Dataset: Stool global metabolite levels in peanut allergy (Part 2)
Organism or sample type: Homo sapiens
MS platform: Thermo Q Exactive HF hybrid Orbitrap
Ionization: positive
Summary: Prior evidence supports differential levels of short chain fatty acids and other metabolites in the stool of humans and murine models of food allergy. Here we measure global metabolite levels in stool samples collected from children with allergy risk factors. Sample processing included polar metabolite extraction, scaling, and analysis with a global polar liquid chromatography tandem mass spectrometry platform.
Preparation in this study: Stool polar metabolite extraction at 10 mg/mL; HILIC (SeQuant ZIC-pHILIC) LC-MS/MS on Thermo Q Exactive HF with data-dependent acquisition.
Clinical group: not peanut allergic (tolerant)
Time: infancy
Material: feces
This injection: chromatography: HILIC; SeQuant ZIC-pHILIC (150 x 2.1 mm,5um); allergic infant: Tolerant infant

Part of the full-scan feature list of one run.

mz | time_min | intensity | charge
182.037 | 9.64 | 1.3e5 | -
180.045 | 9.66 | 6.3e4 | -
190.119 | 9.68 | 2.9e5 | -
174.077 | 9.72 | 4.6e5 | -
146.082 | 9.72 | 4.3e5 | 1
88.076 | 9.72 | 3.3e5 | -
180.069 | 9.72 | 1.7e5 | -
191.103 | 9.72 | 1.6e5 | -
156.077 | 9.72 | 1.6e5 | -
214.070 | 9.72 | 1.5e5 | -
145.062 | 9.72 | 8.4e4 | -
192.123 | 9.72 | 8.3e4 | -
139.018 | 9.75 | 5.0e5 | -
214.091 | 9.75 | 2.9e5 | -
152.128 | 9.75 | 2.6e5 | -
147.065 | 9.75 | 2.5e5 | -
342.141 | 9.75 | 2.3e5 | -
277.091 | 9.75 | 1.2e5 | -
74.061 | 9.75 | 1.1e5 | -
198.087 | 9.75 | 1.1e5 | -
135.085 | 9.75 | 1.1e5 | -
144.066 | 9.75 | 1.0e5 | -
180.160 | 9.75 | 9.5e4 | -
248.060 | 9.75 | 8.7e4 | -
417.244 | 9.75 | 7.8e4 | -
349.109 | 9.75 | 7.7e4 | -
347.096 | 9.77 | 5.0e5 | -
347.093 | 9.77 | 4.8e5 | -
146.149 | 9.77 | 3.5e5 | -
149.056 | 9.77 | 3.4e5 | -
138.055 | 9.77 | 3.3e5 | -
342.138 | 9.77 | 2.7e5 | -
129.055 | 9.77 | 1.7e5 | -
103.033 | 9.77 | 1.3e5 | -
245.112 | 9.77 | 8.8e4 | -
105.043 | 9.77 | 8.0e4 | -
100.113 | 9.77 | 7.4e4 | -
289.205 | 9.77 | 6.4e4 | -
146.981 | 9.79 | 3.4e5 | -
141.066 | 9.79 | 2.7e5 | -
358.136 | 9.79 | 2.6e5 | -
150.059 | 9.79 | 2.5e5 | -
114.067 | 9.79 | 2.2e5 | -
165.076 | 9.79 | 1.6e5 | -
220.119 | 9.79 | 1.1e5 | -
168.066 | 9.79 | 7.8e4 | -
202.229 | 9.79 | 7.6e4 | -
205.119 | 9.79 | 7.2e4 | -
334.187 | 9.79 | 7.0e4 | -
244.130 | 9.81 | 2.6e5 | 1
248.058 | 9.81 | 1.3e5 | -
166.086 | 9.81 | 8.6e4 | -
245.114 | 9.81 | 8.3e4 | -
212.040 | 9.81 | 8.0e4 | -
134.118 | 9.81 | 7.6e4 | -
378.211 | 9.81 | 7.1e4 | -
258.144 | 9.83 | 4.7e5 | -
260.198 | 9.83 | 3.7e5 | -
138.055 | 9.83 | 3.1e5 | -
214.092 | 9.83 | 2.6e5 | -
317.220 | 9.83 | 1.6e5 | -
300.338 | 9.83 | 1.4e5 | -
97.992 | 9.83 | 1.3e5 | -
164.067 | 9.83 | 1.1e5 | -
242.087 | 9.83 | 9.7e4 | -
247.042 | 9.83 | 9.7e4 | -
245.084 | 9.83 | 9.2e4 | -
240.085 | 9.83 | 7.8e4 | -
519.097 | 9.83 | 7.8e4 | -
391.286 | 9.83 | 7.5e4 | -
199.083 | 9.85 | 1.2e5 | -
86.097 | 9.85 | 1.1e5 | -
223.100 | 9.85 | 1.0e5 | -
294.117 | 9.85 | 9.6e4 | -
139.076 | 9.85 | 8.8e4 | -
465.168 | 9.85 | 7.7e4 | -
260.196 | 9.87 | 2.4e5 | -
186.077 | 9.87 | 2.0e5 | -
317.217 | 9.87 | 1.8e5 | -
169.097 | 9.87 | 1.5e5 | -
148.097 | 9.87 | 1.4e5 | -
184.464 | 9.87 | 1.4e5 | -
245.081 | 9.87 | 1.3e5 | -
171.150 | 9.90 | 2.5e5 | -
146.009 | 9.90 | 1.8e5 | -
77.935 | 9.90 | 6.9e4 | -
160.171 | 9.93 | 4.7e5 | -
145.700 | 9.93 | 4.0e5 | -
351.126 | 9.93 | 3.8e5 | 1
161.130 | 9.93 | 2.8e5 | -
96.217 | 9.93 | 1.4e5 | -
146.013 | 9.93 | 1.4e5 | -
107.870 | 9.93 | 8.7e4 | -
77.936 | 9.93 | 8.6e4 | -
247.044 | 9.93 | 7.6e4 | -
146.186 | 9.95 | 2.7e5 | -
146.048 | 9.95 | 2.4e5 | -
148.042 | 9.95 | 2.3e5 | -
146.670 | 9.95 | 2.0e5 | -
162.150 | 9.95 | 1.8e5 | -
